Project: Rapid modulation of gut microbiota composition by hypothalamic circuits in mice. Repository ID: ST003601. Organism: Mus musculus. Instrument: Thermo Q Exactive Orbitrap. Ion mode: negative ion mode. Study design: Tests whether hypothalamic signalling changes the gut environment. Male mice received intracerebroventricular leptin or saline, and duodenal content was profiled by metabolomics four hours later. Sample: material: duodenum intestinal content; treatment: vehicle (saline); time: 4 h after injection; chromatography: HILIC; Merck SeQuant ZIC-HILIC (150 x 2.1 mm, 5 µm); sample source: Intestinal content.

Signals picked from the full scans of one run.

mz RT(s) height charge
150.0319 1897 2.4e4 -
124.0086 1897 2.0e4 -
229.0130 1903 5.0e4 -
112.0417 1903 3.6e4 -
94.0121 1903 2.9e4 -
92.0351 1903 2.4e4 -
61.9754 1903 2.3e4 -
156.0676 1903 2.2e4 -
191.1087 1903 2.0e4 -
179.0358 1903 1.6e4 -
140.0365 1907 9.6e4 -
137.0004 1907 6.8e4 -
183.0102 1907 3.6e4 -
205.8402 1907 3.4e4 -
117.0571 1907 1.8e4 -
767.5457 1907 1.7e4 -
182.9244 1910 6.1e4 -
123.0213 1910 3.7e4 -
94.9726 1910 3.5e4 -
143.0361 1910 3.5e4 -
190.0190 1910 3.1e4 -
172.0986 1910 2.4e4 -
247.9888 1910 2.4e4 -
175.0620 1910 2.3e4 -
182.9827 1913 4.3e5 -
134.8959 1913 1.2e5 -
179.0218 1913 2.6e4 -
146.0219 1913 2.1e4 -
183.0009 1916 1.1e5 -
150.0018 1916 4.6e4 -
283.2640 1916 2.8e4 -
218.8762 1916 2.8e4 -
175.0035 1916 2.7e4 -
245.8949 1916 2.6e4 -
121.9526 1916 2.4e4 -
154.9308 1916 2.1e4 -
170.0471 1916 2.0e4 -
66.0097 1920 4.5e5 -
91.0219 1920 3.2e4 -
142.0157 1920 3.0e4 -
